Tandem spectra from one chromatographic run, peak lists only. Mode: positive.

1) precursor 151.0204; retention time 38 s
66.020: 203; 67.024: 35; 68.015: 43; 68.982: 1000; 69.982: 181; 70.979: 106; 82.012: 257; 86.992: 198; 87.996: 35; 88.988: 51;
96.990: 63; 110.012: 403; 111.012: 69; 112.009: 45; 128.020: 279; 129.020: 37; 130.016: 60

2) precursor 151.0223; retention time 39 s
66.018: 316; 67.018: 43; 68.016: 36; 68.982: 1000; 69.983: 76; 70.979: 124; 82.013: 172; 83.016: 45; 84.018: 23; 86.993: 181;
87.994: 27; 96.988: 126; 98.987: 21; 100.022: 55; 101.021: 21; 105.002: 31; 110.009: 313; 111.009: 81; 112.005: 59; 128.018: 246;
130.012: 28; 146.027: 26

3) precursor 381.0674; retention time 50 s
194.071: 158; 201.051: 52; 202.059: 1000; 203.054: 102; 219.023: 68; 293.102: 108; 365.096: 57

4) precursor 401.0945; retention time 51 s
194.088: 138; 203.051: 442; 205.074: 1000; 206.068: 124; 219.078: 479; 220.083: 128; 221.045: 136; 239.047: 174; 399.169: 107

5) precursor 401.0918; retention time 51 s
163.070: 111; 201.048: 89; 203.051: 150; 205.069: 1000; 206.087: 106; 207.057: 98; 217.068: 118; 219.080: 182; 220.097: 125; 221.041: 148;
265.075: 134; 311.114: 104; 384.232: 93; 399.187: 91

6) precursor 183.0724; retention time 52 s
61.027: 57; 69.034: 1000; 70.036: 72; 71.047: 56; 71.074: 65; 79.052: 48; 81.036: 52; 83.048: 249; 85.029: 160; 86.025: 63;
87.043: 98; 91.053: 161; 95.049: 190; 104.106: 134; 107.051: 60; 111.015: 57; 111.050: 81; 119.048: 116; 123.047: 153; 129.069: 75;
136.070: 207

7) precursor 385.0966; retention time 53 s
69.069: 59; 85.028: 77; 188.066: 77; 201.053: 56; 205.068: 1000; 206.069: 109; 217.055: 63; 223.108: 353; 224.109: 102; 234.102: 54;
252.069: 149; 265.145: 67; 277.061: 76

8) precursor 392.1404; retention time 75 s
81.068: 49; 85.026: 121; 109.047: 58; 121.066: 161; 149.060: 1000; 150.066: 77; 167.070: 260; 168.073: 56; 177.052: 640; 178.055: 71;
195.066: 685; 213.079: 109; 215.088: 51; 303.153: 65

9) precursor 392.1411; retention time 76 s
69.033: 79; 121.064: 138; 149.059: 1000; 150.065: 167; 159.051: 66; 167.070: 201; 177.054: 622; 178.056: 130; 195.065: 545; 196.066: 77;
197.103: 53; 213.067: 68; 279.111: 48

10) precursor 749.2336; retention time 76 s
149.086: 58; 163.059: 59; 167.068: 96; 177.052: 113; 195.064: 1000; 196.074: 116; 197.077: 89; 213.073: 896; 213.128: 111; 214.080: 55;
357.119: 102

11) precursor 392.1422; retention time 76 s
121.065: 234; 127.037: 49; 149.060: 1000; 150.060: 138; 159.042: 57; 167.071: 219; 177.054: 729; 178.057: 92; 179.066: 93; 195.067: 519;
196.072: 98; 213.073: 81; 233.017: 68; 321.138: 48

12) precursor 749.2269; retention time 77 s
147.068: 54; 149.059: 135; 150.067: 70; 163.069: 94; 177.055: 123; 178.057: 64; 195.066: 1000; 196.068: 99; 213.073: 737; 325.173: 96;
353.115: 58; 375.119: 70

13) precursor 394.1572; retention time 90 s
111.042: 53; 135.079: 116; 137.069: 91; 151.076: 182; 161.059: 102; 179.070: 1000; 180.074: 54; 197.081: 139; 215.089: 308

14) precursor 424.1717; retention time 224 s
93.071: 63; 121.066: 159; 133.091: 27; 149.059: 291; 150.063: 28; 167.071: 1000; 168.078: 128; 329.124: 26; 330.175: 31

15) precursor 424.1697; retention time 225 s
91.053: 61; 93.070: 106; 107.055: 25; 121.064: 100; 139.075: 33; 149.059: 403; 150.061: 53; 151.109: 25; 167.071: 1000; 168.070: 154

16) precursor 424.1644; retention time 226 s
86.027: 25; 93.071: 92; 95.044: 40; 119.082: 24; 121.062: 101; 139.073: 43; 149.060: 426; 150.062: 25; 167.070: 1000; 168.073: 106

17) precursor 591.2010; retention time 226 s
61.025: 30; 85.028: 326; 97.034: 21; 104.052: 22; 109.027: 22; 127.037: 142; 128.060: 24; 145.049: 799; 146.051: 99; 158.058: 23;
163.059: 1000; 163.116: 21; 164.060: 68; 251.085: 23; 289.111: 30; 296.110: 84; 297.128: 27; 325.110: 192; 325.156: 59; 326.108: 33;
458.169: 47; 458.245: 22

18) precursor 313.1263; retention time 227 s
69.032: 254; 71.051: 51; 73.039: 59; 79.052: 52; 81.032: 63; 85.027: 1000; 87.042: 99; 91.037: 121; 91.078: 73; 97.028: 313;
99.042: 81; 107.045: 104; 109.025: 67; 116.049: 61; 127.039: 305; 145.049: 200; 145.083: 50; 149.057: 51; 165.093: 55; 167.091: 65;
182.044: 57; 235.133: 52

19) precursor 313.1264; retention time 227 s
61.027: 46; 69.032: 102; 70.038: 50; 81.035: 80; 85.028: 1000; 87.043: 136; 91.039: 116; 97.028: 275; 99.043: 61; 109.028: 84;
111.042: 40; 113.066: 47; 127.039: 241; 128.057: 38; 139.071: 38; 145.049: 247; 159.079: 42; 179.065: 45; 186.093: 48; 279.130: 44

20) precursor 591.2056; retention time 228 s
85.030: 295; 86.030: 32; 87.041: 27; 91.040: 64; 97.028: 76; 99.049: 23; 127.036: 90; 134.053: 22; 145.049: 795; 145.129: 27;
146.051: 52; 163.060: 1000; 164.064: 55; 251.134: 29; 289.090: 33; 296.111: 91; 296.152: 52; 297.131: 24; 307.160: 23; 325.113: 203;
326.128: 24; 458.153: 27

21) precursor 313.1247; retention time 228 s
61.025: 38; 69.033: 175; 81.033: 102; 85.028: 1000; 87.042: 73; 91.038: 98; 97.028: 342; 97.081: 46; 98.981: 42; 99.047: 108;
107.048: 54; 109.029: 95; 116.047: 51; 121.065: 69; 127.038: 142; 136.077: 61; 145.050: 247; 149.068: 43; 153.024: 62; 225.081: 37;
233.112: 54; 261.113: 39

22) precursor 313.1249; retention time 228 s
69.035: 128; 81.035: 124; 82.036: 63; 85.027: 1000; 85.085: 42; 87.043: 86; 91.036: 111; 97.028: 327; 99.039: 71; 107.050: 158;
109.028: 80; 120.134: 46; 121.066: 123; 127.040: 245; 135.080: 53; 145.051: 137; 149.057: 51; 163.059: 51; 197.093: 55; 215.104: 44;
234.123: 62

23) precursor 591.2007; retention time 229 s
85.028: 335; 91.038: 83; 97.030: 54; 115.041: 22; 127.038: 241; 145.049: 891; 146.053: 87; 163.061: 1000; 164.064: 63; 251.101: 23;
278.104: 40; 296.111: 77; 325.113: 97; 325.186: 31; 326.113: 28; 458.165: 27

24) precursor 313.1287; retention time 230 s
69.033: 205; 81.034: 122; 85.029: 1000; 86.032: 120; 87.041: 72; 91.036: 78; 97.029: 340; 99.045: 94; 103.037: 52; 107.048: 264;
109.030: 123; 115.040: 54; 116.049: 153; 117.092: 54; 127.038: 323; 139.070: 87; 145.047: 372; 168.070: 61; 197.133: 52; 215.107: 81;
216.110: 52; 233.130: 74

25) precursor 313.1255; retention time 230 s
69.032: 184; 73.031: 59; 80.054: 38; 81.032: 91; 85.028: 1000; 86.032: 45; 87.045: 45; 91.040: 46; 97.026: 253; 99.047: 92;
101.025: 66; 107.049: 72; 109.041: 35; 109.064: 40; 115.043: 48; 116.053: 67; 121.060: 67; 127.041: 205; 139.077: 51; 145.048: 183;
176.072: 35; 244.111: 38

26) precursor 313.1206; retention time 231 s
69.033: 165; 73.028: 57; 85.028: 1000; 86.034: 42; 87.044: 44; 91.037: 103; 91.064: 38; 97.028: 271; 99.043: 54; 107.053: 119;
109.029: 158; 116.047: 187; 121.060: 38; 127.041: 222; 145.053: 137; 159.117: 84; 163.062: 41; 187.112: 61; 215.112: 46

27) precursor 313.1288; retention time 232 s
61.027: 57; 69.033: 105; 71.047: 36; 73.026: 48; 79.050: 38; 81.035: 96; 85.028: 1000; 86.030: 53; 87.044: 82; 91.037: 106;
95.045: 48; 97.028: 239; 99.047: 38; 107.048: 48; 115.044: 52; 116.051: 50; 121.066: 78; 127.038: 327; 145.049: 142; 187.120: 49;
201.008: 34; 261.107: 38

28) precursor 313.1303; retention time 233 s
61.026: 89; 69.033: 188; 73.028: 83; 79.058: 57; 81.035: 78; 85.027: 1000; 86.033: 59; 87.042: 134; 91.042: 71; 97.030: 254;
99.044: 102; 107.051: 97; 109.027: 207; 116.049: 114; 121.061: 72; 127.040: 318; 128.038: 61; 145.048: 251; 149.056: 81; 183.073: 54;
215.105: 58; 251.097: 57

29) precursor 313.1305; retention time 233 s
69.031: 136; 73.028: 106; 79.050: 62; 81.033: 142; 85.028: 1000; 86.031: 61; 87.007: 49; 87.047: 55; 91.037: 60; 97.028: 253;
98.974: 49; 99.044: 79; 107.049: 126; 109.028: 102; 115.034: 89; 116.047: 48; 121.063: 69; 127.041: 259; 145.050: 327; 181.098: 46;
215.101: 68; 233.117: 55

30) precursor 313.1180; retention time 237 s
62.029: 40; 69.031: 159; 85.028: 1000; 86.029: 50; 87.042: 50; 91.040: 99; 93.069: 45; 97.031: 198; 99.043: 52; 107.049: 83;
109.028: 75; 111.046: 48; 116.051: 59; 121.064: 40; 127.038: 137; 135.073: 45; 145.048: 181; 146.082: 39; 149.056: 78; 163.075: 39;
225.089: 39; 234.134: 56

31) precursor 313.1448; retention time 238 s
61.026: 61; 69.032: 123; 81.034: 59; 85.028: 1000; 86.036: 43; 91.045: 92; 97.029: 186; 99.042: 77; 99.084: 35; 107.048: 57;
109.035: 74; 116.051: 52; 118.072: 42; 121.066: 53; 122.066: 34; 127.038: 155; 135.078: 49; 143.083: 40; 145.050: 202; 167.063: 39;
185.083: 50

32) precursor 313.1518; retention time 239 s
69.032: 177; 73.026: 89; 81.033: 78; 85.028: 1000; 86.032: 42; 87.041: 71; 91.036: 107; 97.030: 273; 99.043: 119; 109.026: 114;
116.047: 39; 127.038: 282; 139.075: 50; 145.051: 160; 149.069: 58; 158.086: 43; 215.114: 37; 233.111: 44

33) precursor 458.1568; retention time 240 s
69.033: 54; 85.027: 951; 91.038: 135; 97.030: 219; 99.046: 67; 106.069: 56; 107.049: 51; 109.029: 68; 127.038: 377; 134.060: 85;
145.050: 1000; 146.054: 92; 158.058: 129; 163.061: 567; 176.066: 98; 278.102: 86; 296.112: 948; 297.119: 283; 458.157: 57

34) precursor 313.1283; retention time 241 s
61.026: 85; 69.032: 182; 73.026: 125; 81.033: 164; 85.028: 1000; 87.042: 108; 91.041: 152; 97.029: 689; 99.053: 120; 101.019: 67;
107.050: 181; 109.029: 145; 116.054: 140; 121.074: 71; 127.040: 435; 139.073: 76; 143.106: 84; 145.049: 316; 160.096: 79; 169.099: 68;
199.111: 94; 233.123: 70

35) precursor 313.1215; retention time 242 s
61.029: 46; 69.034: 134; 73.028: 37; 81.034: 60; 85.028: 1000; 87.045: 42; 91.041: 39; 97.026: 276; 99.046: 79; 107.048: 118;
109.033: 73; 121.064: 106; 127.038: 173; 139.076: 44; 145.050: 380; 149.068: 55; 163.059: 44; 215.111: 34; 233.111: 68; 243.078: 40

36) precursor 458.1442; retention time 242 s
69.035: 102; 81.035: 48; 85.028: 1000; 86.028: 65; 87.041: 77; 91.040: 153; 97.028: 234; 107.044: 74; 109.010: 54; 109.034: 44;
110.036: 49; 127.039: 412; 134.061: 61; 145.049: 965; 146.054: 84; 158.060: 205; 163.060: 545; 176.074: 87; 278.101: 63; 296.111: 980;
297.115: 121; 325.108: 49

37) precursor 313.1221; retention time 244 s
61.029: 49; 69.033: 163; 81.035: 57; 85.028: 1000; 86.053: 50; 87.044: 77; 91.037: 109; 93.072: 78; 97.028: 262; 99.044: 114;
107.050: 115; 107.079: 44; 109.027: 73; 112.061: 46; 115.036: 67; 116.046: 120; 121.067: 86; 127.039: 255; 139.076: 46; 145.051: 103;
215.105: 59; 243.114: 68

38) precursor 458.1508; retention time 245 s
81.032: 41; 85.028: 1000; 87.044: 61; 91.040: 120; 97.028: 151; 109.024: 53; 115.036: 50; 127.042: 193; 134.056: 62; 145.049: 788;
146.056: 51; 152.064: 31; 158.061: 82; 163.061: 481; 177.079: 41; 260.091: 51; 278.102: 37; 279.107: 45; 296.111: 753; 297.109: 151;
307.055: 33; 325.113: 45

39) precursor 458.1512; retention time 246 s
71.048: 66; 85.028: 776; 86.033: 56; 91.040: 99; 97.029: 125; 98.031: 36; 103.053: 53; 109.028: 68; 115.042: 56; 126.053: 37;
127.038: 332; 128.040: 40; 134.059: 58; 145.050: 1000; 146.056: 95; 158.059: 138; 163.061: 416; 200.079: 43; 251.098: 51; 261.109: 41;
296.113: 730; 297.112: 202

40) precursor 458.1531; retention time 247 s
69.033: 86; 85.028: 844; 86.036: 45; 91.040: 225; 97.028: 129; 99.046: 91; 103.038: 60; 107.050: 47; 109.027: 68; 115.039: 56;
127.039: 285; 134.061: 129; 145.048: 1000; 146.051: 84; 158.060: 88; 159.059: 68; 163.059: 655; 176.072: 82; 261.116: 81; 296.112: 670;
297.118: 139; 325.107: 49

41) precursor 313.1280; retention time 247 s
61.028: 44; 69.034: 88; 73.030: 39; 81.037: 39; 85.028: 1000; 86.030: 41; 87.043: 60; 91.039: 62; 97.029: 201; 99.044: 70;
107.049: 63; 107.085: 32; 109.030: 61; 115.041: 57; 116.049: 70; 117.069: 33; 127.038: 230; 128.042: 41; 145.051: 316; 149.061: 37;
187.115: 43; 233.118: 40

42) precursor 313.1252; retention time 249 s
61.028: 48; 69.033: 197; 73.027: 41; 81.032: 46; 85.028: 1000; 87.042: 64; 91.040: 134; 97.029: 311; 98.033: 31; 99.046: 36;
107.047: 103; 109.028: 67; 111.047: 33; 115.038: 71; 116.052: 67; 121.066: 27; 127.038: 248; 139.075: 32; 145.049: 307; 146.053: 37;
187.074: 30; 233.119: 29

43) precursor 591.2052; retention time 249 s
85.028: 340; 91.039: 84; 97.028: 48; 115.039: 26; 127.039: 139; 145.049: 908; 146.053: 60; 163.061: 1000; 164.065: 58; 181.069: 23;
289.089: 23; 296.113: 89; 297.116: 27; 325.113: 157; 326.116: 20; 458.162: 30

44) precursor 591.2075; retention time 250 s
85.028: 303; 86.036: 22; 91.039: 58; 97.029: 49; 127.039: 164; 145.050: 854; 146.054: 60; 163.060: 1000; 164.062: 60; 289.094: 24;
296.112: 68; 325.112: 149; 326.115: 38; 458.169: 27

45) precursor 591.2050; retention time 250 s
85.028: 373; 91.039: 71; 97.026: 54; 103.037: 21; 115.040: 23; 127.039: 146; 145.050: 940; 146.054: 33; 163.060: 1000; 164.063: 63;
278.111: 24; 296.111: 71; 325.110: 192; 327.118: 22; 458.164: 20

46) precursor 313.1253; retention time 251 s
61.028: 80; 69.032: 152; 73.029: 59; 79.053: 52; 81.034: 92; 85.029: 1000; 87.042: 55; 91.040: 141; 93.070: 64; 97.028: 401;
99.044: 73; 107.049: 100; 109.028: 142; 111.047: 65; 115.039: 44; 116.048: 86; 121.065: 40; 127.038: 257; 145.049: 284; 167.066: 48;
215.103: 40; 233.114: 64

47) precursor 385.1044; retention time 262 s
81.037: 73; 85.031: 78; 97.027: 102; 99.045: 55; 109.028: 94; 127.037: 135; 137.059: 1000; 138.063: 131; 145.049: 53; 159.037: 66;
163.044: 60

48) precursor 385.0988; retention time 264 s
85.030: 110; 97.052: 60; 99.045: 72; 109.030: 146; 123.080: 61; 127.038: 182; 137.060: 1000; 138.060: 149; 139.067: 81; 145.054: 141;
159.031: 103; 163.038: 130; 163.099: 52; 307.100: 52

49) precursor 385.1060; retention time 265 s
69.032: 28; 81.032: 36; 85.029: 73; 95.085: 35; 99.037: 32; 105.020: 47; 109.031: 86; 119.086: 29; 123.080: 28; 127.037: 102;
137.059: 1000; 138.062: 185; 145.055: 62; 155.061: 39; 159.029: 61; 163.043: 70; 223.121: 29; 225.138: 30

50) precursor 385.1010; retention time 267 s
81.031: 30; 85.028: 94; 87.006: 47; 95.099: 28; 97.027: 29; 99.041: 47; 105.016: 42; 109.029: 87; 123.089: 45; 127.039: 145;
133.111: 27; 137.059: 1000; 138.063: 149; 145.051: 31; 159.030: 43; 161.151: 24; 207.138: 33; 231.068: 36; 256.071: 22

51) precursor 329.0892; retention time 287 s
77.046: 48; 103.054: 109; 107.050: 190; 131.050: 1000; 132.052: 239; 135.044: 300; 136.046: 60; 137.066: 46; 153.056: 54; 163.041: 230;
259.084: 51; 295.089: 48

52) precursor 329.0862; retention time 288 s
103.052: 69; 107.049: 181; 131.048: 1000; 132.049: 123; 132.125: 43; 135.045: 421; 136.049: 59; 163.041: 226; 181.052: 54; 207.119: 39;
211.080: 49; 230.085: 44; 275.102: 45

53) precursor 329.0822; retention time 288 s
77.037: 44; 103.054: 262; 107.049: 95; 131.049: 1000; 132.053: 102; 135.042: 471; 136.046: 57; 163.037: 151; 163.069: 99; 181.044: 52;
245.089: 51

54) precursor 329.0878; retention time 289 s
80.078: 27; 97.025: 26; 103.057: 101; 107.048: 59; 124.098: 28; 131.050: 1000; 135.042: 309; 136.045: 73; 149.063: 45; 153.055: 27;
163.040: 174; 164.047: 32; 166.055: 28; 181.052: 40

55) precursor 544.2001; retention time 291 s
131.050: 573; 132.054: 100; 135.050: 137; 163.038: 474; 164.037: 104; 181.048: 165; 182.052: 55; 311.092: 265; 312.088: 80; 329.101: 1000;
330.101: 235

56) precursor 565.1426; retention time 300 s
325.078: 191; 337.070: 199; 379.081: 288; 391.074: 238; 397.093: 270; 398.097: 139; 409.091: 592; 427.101: 1000; 428.109: 271; 445.105: 465;
446.108: 142; 457.115: 399; 469.114: 281; 481.115: 325; 493.123: 289; 499.122: 261; 511.121: 564; 512.132: 236; 529.129: 659; 530.132: 180;
547.153: 514; 548.145: 148

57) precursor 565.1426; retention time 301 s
379.074: 398; 380.076: 205; 391.076: 249; 397.102: 254; 409.091: 962; 410.091: 295; 427.104: 1000; 428.101: 382; 439.098: 198; 445.110: 545;
457.118: 368; 469.107: 480; 475.130: 191; 481.116: 343; 493.122: 269; 499.120: 465; 511.123: 736; 512.123: 245; 529.129: 703; 530.132: 258;
547.146: 543; 548.153: 158

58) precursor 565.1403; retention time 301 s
379.082: 333; 391.076: 171; 397.087: 148; 409.093: 649; 410.106: 175; 427.103: 1000; 428.098: 210; 445.117: 257; 451.105: 141; 457.110: 246;
469.113: 220; 475.119: 144; 481.110: 261; 493.115: 200; 499.128: 418; 511.119: 492; 512.122: 285; 529.138: 528; 530.131: 236; 547.143: 336;
548.142: 182; 565.146: 185

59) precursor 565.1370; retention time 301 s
325.071: 128; 337.066: 130; 355.081: 106; 379.081: 214; 391.081: 150; 397.083: 192; 409.089: 534; 427.103: 1000; 428.104: 202; 445.114: 235;
451.111: 105; 457.111: 216; 469.111: 172; 475.113: 140; 481.109: 257; 493.112: 132; 499.123: 262; 511.121: 531; 512.132: 139; 529.134: 428;
530.141: 172; 547.147: 338

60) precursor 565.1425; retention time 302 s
355.082: 212; 379.079: 438; 397.084: 198; 409.092: 1000; 410.097: 416; 427.104: 932; 428.115: 227; 439.099: 201; 445.109: 478; 457.115: 190;
458.115: 152; 463.104: 151; 469.103: 170; 475.122: 155; 481.116: 314; 493.114: 227; 499.115: 500; 511.125: 891; 512.126: 174; 529.136: 828;
547.142: 452; 565.146: 326

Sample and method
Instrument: micrOTOF-Q II
Run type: pooled QC
Study: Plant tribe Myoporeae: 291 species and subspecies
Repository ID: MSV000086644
